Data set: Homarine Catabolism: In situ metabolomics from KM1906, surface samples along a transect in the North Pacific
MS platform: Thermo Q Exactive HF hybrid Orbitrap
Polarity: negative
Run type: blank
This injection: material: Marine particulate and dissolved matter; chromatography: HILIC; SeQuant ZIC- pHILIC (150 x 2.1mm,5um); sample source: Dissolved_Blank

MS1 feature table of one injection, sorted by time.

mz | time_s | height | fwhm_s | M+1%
216.089 | 1189 | 8.7e4 | 21 | -
140.977 | 1189 | 6.2e4 | 15 | -
146.097 | 1189 | 6.0e4 | 22 | -
176.929 | 1189 | 5.8e4 | 11 | -
178.934 | 1189 | 5.4e4 | 13 | -
157.086 | 1189 | 5.2e4 | 7 | -
115.003 | 1190 | 5.6e4 | 6 | -
93.017 | 1190 | 4.7e4 | 10 | -
151.050 | 1191 | 5.2e4 | 14 | -
212.235 | 1192 | 1.8e5 | 11 | -
61.970 | 1192 | 6.5e4 | 5 | -
63.961 | 1193 | 5.6e4 | 9 | -
234.921 | 1194 | 6.6e4 | 16 | -
107.037 | 1194 | 3.6e4 | 7 | -
61.002 | 1195 | 1.2e5 | 5 | -
69.008 | 1195 | 9.3e4 | 14 | -
61.036 | 1195 | 7.3e4 | 20 | -
123.019 | 1195 | 6.9e4 | 11 | -
123.921 | 1195 | 4.1e4 | 24 | -
71.013 | 1196 | 8.9e4 | 118 | -
72.008 | 1196 | 5.7e4 | 8 | -
206.950 | 1196 | 5.2e4 | 14 | -
122.035 | 1197 | 3.2e5 | 8 | -
134.071 | 1197 | 9.8e4 | 11 | -
84.019 | 1197 | 8.1e4 | 8 | -
458.840 | 1197 | 7.0e4 | 27 | -
160.062 | 1197 | 6.9e4 | 8 | -
110.043 | 1197 | 6.7e4 | 8 | -
108.056 | 1197 | 5.0e4 | 13 | -
157.051 | 1199 | 3.1e5 | 6 | -
162.066 | 1199 | 2.7e5 | 7 | -
186.078 | 1199 | 2.2e5 | 7 | -
187.062 | 1199 | 2.1e5 | 5 | -
202.073 | 1199 | 2.0e5 | 4 | -
147.067 | 1199 | 1.9e5 | 7 | -
116.024 | 1199 | 1.7e5 | 3 | -
146.035 | 1199 | 1.4e5 | 11 | -
135.055 | 1199 | 1.2e5 | 8 | -
191.057 | 1199 | 1.1e5 | 7 | -
178.061 | 1199 | 1.1e5 | 15 | -
139.050 | 1199 | 9.9e4 | 12 | -
67.029 | 1199 | 8.6e4 | 22 | -
164.082 | 1199 | 6.4e4 | 8 | -
61.009 | 1199 | 5.6e4 | 11 | -
110.024 | 1199 | 5.3e4 | 8 | -
117.018 | 1200 | 9.1e4 | 42 | -
170.027 | 1200 | 5.1e4 | 7 | -
256.237 | 1201 | 5.6e4 | 17 | -
127.039 | 1201 | 4.6e4 | 8 | -
137.940 | 1204 | 9.6e4 | 64 | -
140.965 | 1204 | 6.7e4 | 16 | -
280.904 | 1204 | 5.3e4 | 13 | -
129.018 | 1205 | 3.6e4 | 13 | -
84.019 | 1206 | 1.2e5 | 8 | -
123.019 | 1206 | 1.0e5 | 23 | -
129.030 | 1206 | 9.4e4 | 67 | -
212.240 | 1206 | 8.7e4 | 9 | -
184.937 | 1206 | 6.9e4 | 25 | -
436.858 | 1206 | 6.6e4 | 21 | -
169.086 | 1206 | 5.0e4 | 17 | -
78.966 | 1207 | 4.8e4 | 15 | -
91.980 | 1207 | 3.7e4 | 7 | -
228.050 | 1208 | 6.1e4 | 8 | -
174.946 | 1208 | 4.6e4 | 8 | -
88.003 | 1210 | 8.2e4 | 125 | -
77.968 | 1210 | 6.5e4 | 27 | -
246.930 | 1210 | 5.3e4 | 17 | -
283.630 | 1211 | 6.8e4 | 29 | -
234.921 | 1212 | 7.8e4 | 18 | -
123.920 | 1212 | 4.1e4 | 6 | -
124.051 | 1212 | 2.0e5 | 18 | -
147.030 | 1212 | 6.4e4 | 10 | -
87.019 | 1212 | 6.0e4 | 32 | -
220.936 | 1212 | 5.9e4 | 16 | -
72.008 | 1212 | 5.8e4 | 24 | -
322.886 | 1213 | 7.0e4 | 76 | -
140.977 | 1213 | 6.6e4 | 29 | -
112.039 | 1213 | 6.2e4 | 9 | -
165.019 | 1213 | 5.1e4 | 17 | -
272.884 | 1214 | 5.6e4 | 13 | -
138.066 | 1215 | 2.2e5 | 13 | -
93.008 | 1215 | 2.2e5 | 11 | -
111.019 | 1215 | 2.1e5 | 12 | -
108.019 | 1215 | 2.1e5 | 17 | -
97.040 | 1215 | 2.0e5 | 15 | -
147.067 | 1215 | 1.7e5 | 14 | -
164.046 | 1215 | 1.5e5 | 13 | -
152.046 | 1215 | 1.4e5 | 9 | -
138.030 | 1215 | 1.2e5 | 17 | -
76.987 | 1215 | 1.1e5 | 9 | -
110.043 | 1215 | 1.1e5 | 13 | -
94.029 | 1215 | 1.0e5 | 42 | -
172.062 | 1215 | 9.7e4 | 12 | -
135.030 | 1215 | 9.2e4 | 12 | -
193.073 | 1215 | 9.2e4 | 10 | -
76.003 | 1215 | 8.7e4 | 7 | -
98.035 | 1215 | 8.6e4 | 21 | -
135.055 | 1215 | 8.0e4 | 11 | -
165.077 | 1215 | 7.8e4 | 19 | -
134.071 | 1215 | 7.7e4 | 14 | -
191.057 | 1215 | 7.7e4 | 8 | -
184.062 | 1215 | 7.0e4 | 7 | -
72.992 | 1215 | 6.6e4 | 10 | -
164.082 | 1215 | 6.5e4 | 15 | -
498.831 | 1215 | 4.3e4 | 7 | -
244.906 | 1216 | 8.1e4 | 41 | -
146.097 | 1217 | 6.4e4 | 14 | -
131.035 | 1218 | 3.2e5 | 17 | -
61.001 | 1218 | 1.8e5 | 12 | -
133.040 | 1218 | 1.3e5 | 11 | -
146.035 | 1218 | 1.0e5 | 25 | -
173.046 | 1218 | 9.1e4 | 18 | -
173.083 | 1218 | 9.0e4 | 13 | -
96.056 | 1218 | 8.8e4 | 18 | -
139.050 | 1218 | 8.0e4 | 15 | -
201.078 | 1218 | 7.9e4 | 8 | -
154.062 | 1218 | 7.4e4 | 10 | -
360.889 | 1218 | 6.8e4 | 7 | -
203.093 | 1218 | 6.5e4 | 8 | -
200.986 | 1218 | 5.7e4 | 12 | -
228.089 | 1218 | 5.5e4 | 6 | -
89.013 | 1218 | 5.2e4 | 8 | -
141.000 | 1219 | 2.7e5 | 48 | -
107.024 | 1219 | 2.7e5 | 15 | -
171.067 | 1219 | 2.3e5 | 14 | -
65.997 | 1219 | 2.2e5 | 9 | -
159.067 | 1219 | 2.0e5 | 14 | -
133.051 | 1219 | 1.9e5 | 14 | -
149.046 | 1219 | 1.4e5 | 7 | -
150.030 | 1219 | 9.5e4 | 11 | -
190.073 | 1219 | 8.2e4 | 15 | -
143.071 | 1219 | 7.9e4 | 26 | -
132.019 | 1219 | 7.2e4 | 12 | -
92.032 | 1219 | 7.1e4 | 11 | -
78.966 | 1219 | 4.5e4 | 6 | -
101.060 | 1220 | 2.7e5 | 81 | -
127.050 | 1220 | 9.1e4 | 37 | -
179.057 | 1220 | 7.5e4 | 23 | -
161.083 | 1220 | 5.0e4 | 7 | -
95.975 | 1220 | 4.1e4 | 7 | -
108.056 | 1221 | 6.7e4 | 15 | -
398.873 | 1221 | 6.6e4 | 25 | -
120.019 | 1222 | 6.6e4 | 21 | -
216.921 | 1223 | 6.5e4 | 16 | -
61.970 | 1224 | 5.7e4 | 7 | -
420.855 | 1225 | 5.4e4 | 16 | -
93.000 | 1225 | 4.9e4 | 7 | -
165.041 | 1227 | 5.1e4 | 9 | -
74.992 | 1227 | 8.0e4 | 13 | -
235.121 | 1227 | 6.1e4 | 37 | -
436.858 | 1227 | 5.4e4 | 13 | -
158.943 | 1229 | 5.0e4 | 11 | -
212.017 | 1230 | 1.3e5 | 86 | -
237.124 | 1230 | 6.5e4 | 34 | -
117.091 | 1231 | 7.0e4 | 7 | -
61.037 | 1231 | 6.1e4 | 24 | -
420.855 | 1233 | 5.9e4 | 8 | -
110.024 | 1233 | 5.3e4 | 6 | -
159.067 | 1234 | 2.0e5 | 5 | -
227.027 | 1234 | 9.0e4 | 25 | -
118.941 | 1234 | 6.9e4 | 9 | -
115.003 | 1234 | 4.6e4 | 7 | -
61.037 | 1235 | 5.7e4 | 7 | -
160.062 | 1235 | 5.3e4 | 7 | -
129.091 | 1236 | 1.6e5 | 49 | -
212.134 | 1236 | 1.0e5 | 16 | -
117.018 | 1236 | 8.3e4 | 21 | -
234.921 | 1236 | 6.9e4 | 26 | -
272.922 | 1236 | 5.5e4 | 29 | -
184.937 | 1237 | 6.1e4 | 15 | -
206.950 | 1238 | 6.5e4 | 14 | -
211.915 | 1239 | 9.0e4 | 11 | -
85.028 | 1240 | 1.2e5 | 12 | -
135.055 | 1240 | 6.8e4 | 11 | -
96.987 | 1240 | 5.7e4 | 13 | -
95.975 | 1240 | 4.7e4 | 9 | -
227.058 | 1241 | 1.3e5 | 49 | -
171.138 | 1241 | 1.0e5 | 13 | -
173.083 | 1241 | 8.4e4 | 17 | -
108.056 | 1241 | 6.7e4 | 11 | -
78.966 | 1241 | 7.9e4 | 8 | -
283.630 | 1241 | 6.4e4 | 47 | -
159.011 | 1241 | 4.0e4 | 8 | -
96.056 | 1242 | 5.6e4 | 7 | -
212.134 | 1243 | 9.8e4 | 5 | -
102.055 | 1243 | 7.3e4 | 71 | -
436.858 | 1243 | 4.9e4 | 7 | -
174.946 | 1243 | 4.6e4 | 22 | -
118.941 | 1244 | 5.2e4 | 6 | -
392.864 | 1244 | 4.8e4 | 12 | -
72.992 | 1245 | 7.0e4 | 9 | -
201.078 | 1245 | 5.6e4 | 8 | -
165.041 | 1245 | 5.5e4 | 16 | -
211.911 | 1246 | 3.0e5 | 6 | -
212.235 | 1246 | 2.2e5 | 7 | -
174.961 | 1246 | 8.1e4 | 40 | -
61.969 | 1246 | 7.3e4 | 4 | -
414.846 | 1246 | 6.5e4 | 21 | -
178.934 | 1246 | 5.7e4 | 11 | -
140.977 | 1246 | 5.7e4 | 13 | -
111.055 | 1247 | 2.5e5 | 6 | -
138.030 | 1247 | 7.6e4 | 18 | -
87.019 | 1248 | 6.2e4 | 18 | -
146.024 | 1248 | 4.2e4 | 10 | -
260.874 | 1249 | 5.8e4 | 6 | -
143.070 | 1250 | 7.9e4 | 29 | -
220.936 | 1250 | 6.2e4 | 12 | -
256.236 | 1251 | 5.7e4 | 22 | -
116.024 | 1252 | 1.9e5 | 5 | -
119.024 | 1252 | 1.8e5 | 8 | -
179.057 | 1252 | 1.1e5 | 23 | -
133.059 | 1252 | 9.6e4 | 24 | -
164.082 | 1252 | 8.5e4 | 11 | -
228.050 | 1252 | 6.4e4 | 12 | -
63.961 | 1252 | 5.2e4 | 8 | -
61.036 | 1253 | 6.7e4 | 7 | -
165.018 | 1253 | 5.9e4 | 6 | -
117.091 | 1253 | 5.6e4 | 16 | -
146.097 | 1254 | 7.0e4 | 7 | -
420.855 | 1254 | 6.4e4 | 18 | -
61.037 | 1254 | 6.3e4 | 21 | -
135.035 | 1255 | 6.5e4 | 16 | -
100.039 | 1255 | 1.0e5 | 49 | -
227.029 | 1255 | 8.8e4 | 20 | -
222.926 | 1255 | 5.1e4 | 8 | -
150.937 | 1256 | 9.1e4 | 17 | -
244.906 | 1256 | 6.3e4 | 7 | -
280.904 | 1256 | 5.9e4 | 7 | -
72.992 | 1256 | 5.7e4 | 11 | -
69.008 | 1257 | 1.0e5 | 12 | -
76.003 | 1258 | 6.4e4 | 9 | -
61.018 | 1259 | 1.4e5 | 6 | -
134.071 | 1259 | 7.5e4 | 11 | -
84.019 | 1259 | 7.1e4 | 8 | -
61.001 | 1260 | 1.8e5 | 11 | -
173.083 | 1260 | 1.1e5 | 21 | -
200.093 | 1260 | 7.4e4 | 11 | -
176.057 | 1260 | 6.2e4 | 8 | -
118.941 | 1260 | 6.1e4 | 7 | -
77.968 | 1261 | 5.1e4 | 9 | -
96.987 | 1262 | 6.1e4 | 15 | -
129.030 | 1263 | 7.6e4 | 47 | -
78.966 | 1263 | 5.8e4 | 12 | -
215.083 | 1263 | 4.9e4 | 6 | -
141.000 | 1264 | 3.0e5 | 99 | -
216.921 | 1264 | 6.4e4 | 31 | -
220.936 | 1265 | 7.8e4 | 11 | -
205.073 | 1265 | 7.7e4 | 15 | -
188.057 | 1265 | 7.5e4 | 19 | -
61.017 | 1268 | 3.0e5 | 6 | -
211.912 | 1268 | 2.9e5 | 4 | -
328.925 | 1269 | 8.3e4 | 43 | -
199.170 | 1270 | 8.4e4 | 137 | -
206.950 | 1270 | 5.3e4 | 8 | -
61.001 | 1271 | 2.9e5 | 6 | -
110.035 | 1271 | 2.9e5 | 5 | -
157.051 | 1271 | 2.8e5 | 6 | -
108.019 | 1271 | 2.2e5 | 6 | -
144.056 | 1271 | 1.7e5 | 12 | -
99.019 | 1271 | 1.7e5 | 5 | -
146.035 | 1271 | 1.7e5 | 18 | -
69.008 | 1271 | 1.4e5 | 5 | -
76.003 | 1271 | 1.3e5 | 9 | -
178.061 | 1271 | 1.2e5 | 12 | -
156.908 | 1271 | 1.2e5 | 23 | -
179.057 | 1271 | 1.1e5 | 4 | -
108.056 | 1271 | 8.6e4 | 11 | -
120.019 | 1271 | 8.3e4 | 28 | -
112.039 | 1271 | 8.0e4 | 11 | -
183.067 | 1271 | 8.0e4 | 14 | -
126.030 | 1271 | 5.8e4 | 10 | -
75.008 | 1272 | 2.8e5 | 98 | -
72.992 | 1272 | 8.2e4 | 14 | -
160.062 | 1272 | 5.6e4 | 8 | -
172.007 | 1272 | 4.9e4 | 11 | -
228.050 | 1272 | 4.8e4 | 12 | -
158.943 | 1273 | 7.6e4 | 22 | -
135.035 | 1275 | 5.9e4 | 43 | -
234.921 | 1276 | 5.5e4 | 6 | -
178.933 | 1276 | 5.3e4 | 11 | -
87.019 | 1277 | 5.9e4 | 16 | -
99.044 | 1278 | 5.1e4 | 24 | -
129.055 | 1280 | 1.3e5 | 75 | -
394.851 | 1280 | 7.2e4 | 7 | -
215.083 | 1280 | 3.9e4 | 9 | -
310.878 | 1281 | 7.6e4 | 8 | -
235.121 | 1281 | 6.0e4 | 9 | -
227.025 | 1282 | 1.0e5 | 50 | -
115.003 | 1282 | 5.7e4 | 23 | -
101.060 | 1283 | 3.0e5 | 23 | -
174.961 | 1283 | 6.6e4 | 16 | -
74.992 | 1284 | 6.2e4 | 13 | -
61.036 | 1284 | 6.3e4 | 4 | -
117.091 | 1284 | 5.4e4 | 13 | -
123.914 | 1284 | 3.9e4 | 11 | -
135.055 | 1285 | 7.6e4 | 7 | -
116.958 | 1285 | 3.8e4 | 7 | -
212.016 | 1286 | 1.0e5 | 14 | -
169.086 | 1286 | 4.7e4 | 15 | -
113.023 | 1286 | 3.7e4 | 12 | -
157.086 | 1287 | 5.3e4 | 12 | -
165.077 | 1289 | 7.3e4 | 12 | -
188.057 | 1289 | 4.7e4 | 5 | -
101.060 | 1290 | 3.2e5 | 23 | -
76.003 | 1290 | 7.6e4 | 21 | -
113.060 | 1290 | 5.6e4 | 36 | -
151.062 | 1290 | 5.3e4 | 7 | -
220.936 | 1290 | 4.6e4 | 8 | -
158.016 | 1290 | 4.2e4 | 8 | -
92.049 | 1291 | 2.2e5 | 166 | -
129.091 | 1291 | 1.6e5 | 54 | -
172.007 | 1291 | 6.5e4 | 6 | -
104.024 | 1291 | 5.9e4 | 13 | -
74.993 | 1291 | 5.4e4 | 7 | -
360.889 | 1291 | 5.0e4 | 13 | -
276.932 | 1292 | 6.5e4 | 18 | -
234.921 | 1292 | 6.3e4 | 9 | -
256.236 | 1292 | 6.3e4 | 29 | -
322.886 | 1293 | 9.4e4 | 15 | -
314.887 | 1293 | 6.3e4 | 10 | -
99.044 | 1293 | 4.5e4 | 13 | -
117.018 | 1294 | 1.0e5 | 8 | -
143.071 | 1294 | 6.7e4 | 30 | -
84.027 | 1294 | 4.7e4 | 13 | -
112.998 | 1294 | 4.1e4 | 8 | -
65.997 | 1295 | 2.9e5 | 8 | -
187.062 | 1295 | 2.8e5 | 7 | -
90.009 | 1295 | 2.6e5 | 10 | -
161.046 | 1295 | 2.3e5 | 8 | -
173.046 | 1295 | 2.2e5 | 4 | -
99.019 | 1295 | 2.2e5 | 13 | -
166.061 | 1295 | 2.1e5 | 5 | -
173.083 | 1295 | 2.1e5 | 7 | -
74.024 | 1295 | 2.0e5 | 51 | -
116.024 | 1295 | 1.6e5 | 4 | -
120.019 | 1295 | 1.4e5 | 14 | -
151.050 | 1295 | 1.3e5 | 6 | -
203.093 | 1295 | 1.2e5 | 9 | -
147.030 | 1295 | 1.2e5 | 6 | -
184.062 | 1295 | 1.2e5 | 7 | -
205.073 | 1295 | 1.2e5 | 25 | -
161.082 | 1295 | 1.1e5 | 11 | -
201.078 | 1295 | 1.1e5 | 20 | -
210.078 | 1295 | 1.0e5 | 6 | -
228.089 | 1295 | 9.9e4 | 12 | -
158.035 | 1295 | 9.0e4 | 6 | -
200.057 | 1295 | 8.7e4 | 12 | -
110.024 | 1295 | 8.6e4 | 44 | -
185.083 | 1295 | 8.6e4 | 12 | -
174.066 | 1295 | 8.5e4 | 14 | -
137.046 | 1295 | 8.4e4 | 21 | -
72.992 | 1295 | 8.3e4 | 22 | -
129.030 | 1295 | 7.9e4 | 17 | -
182.057 | 1295 | 7.6e4 | 11 | -
135.019 | 1295 | 7.2e4 | 14 | -
135.030 | 1295 | 7.1e4 | 13 | -
141.030 | 1295 | 6.5e4 | 25 | -
283.630 | 1295 | 6.5e4 | 36 | -
135.067 | 1295 | 6.4e4 | 24 | -
112.039 | 1295 | 6.1e4 | 21 | -
272.883 | 1295 | 5.0e4 | 7 | -
102.055 | 1296 | 6.5e4 | 21 | -
77.968 | 1296 | 5.8e4 | 9 | -
140.977 | 1297 | 7.1e4 | 21 | -
107.037 | 1297 | 6.8e4 | 28 | -
206.950 | 1297 | 4.5e4 | 13 | -
212.235 | 1298 | 2.4e5 | 11 | -
212.132 | 1298 | 1.4e5 | 71 | -
164.082 | 1298 | 7.3e4 | 31 | -
63.961 | 1298 | 5.3e4 | 11 | -
203.057 | 1298 | 5.1e4 | 19 | -
98.024 | 1298 | 2.6e5 | 17 | -
212.241 | 1298 | 1.2e5 | 14 | -
178.933 | 1298 | 5.6e4 | 21 | -
143.107 | 1299 | 2.9e5 | 413 | -
171.138 | 1299 | 1.1e5 | 16 | -
199.170 | 1299 | 9.6e4 | 10 | -
140.965 | 1299 | 7.8e4 | 28 | -
414.846 | 1299 | 5.3e4 | 10 | -
212.019 | 1300 | 1.2e5 | 9 | -
406.903 | 1300 | 8.8e4 | 58 | -
234.921 | 1300 | 6.6e4 | 8 | -
406.869 | 1301 | 6.4e4 | 15 | -
146.024 | 1301 | 5.3e4 | 10 | -
272.922 | 1301 | 5.2e4 | 10 | -
89.013 | 1302 | 1.1e5 | 10 | -
227.022 | 1302 | 9.3e4 | 7 | -
183.067 | 1302 | 7.1e4 | 16 | -
146.054 | 1302 | 6.5e4 | 10 | -
118.941 | 1303 | 8.1e4 | 14 | -
400.868 | 1304 | 7.0e4 | 26 | -
161.082 | 1305 | 7.8e4 | 7 | -
206.950 | 1305 | 7.0e4 | 7 | -
149.035 | 1305 | 6.2e4 | 9 | -
185.083 | 1305 | 6.1e4 | 7 | -
117.091 | 1305 | 5.5e4 | 21 | -
235.121 | 1306 | 6.6e4 | 7 | -
119.060 | 1306 | 5.5e4 | 21 | -
176.082 | 1306 | 4.9e4 | 8 | -
74.992 | 1307 | 7.0e4 | 20 | -
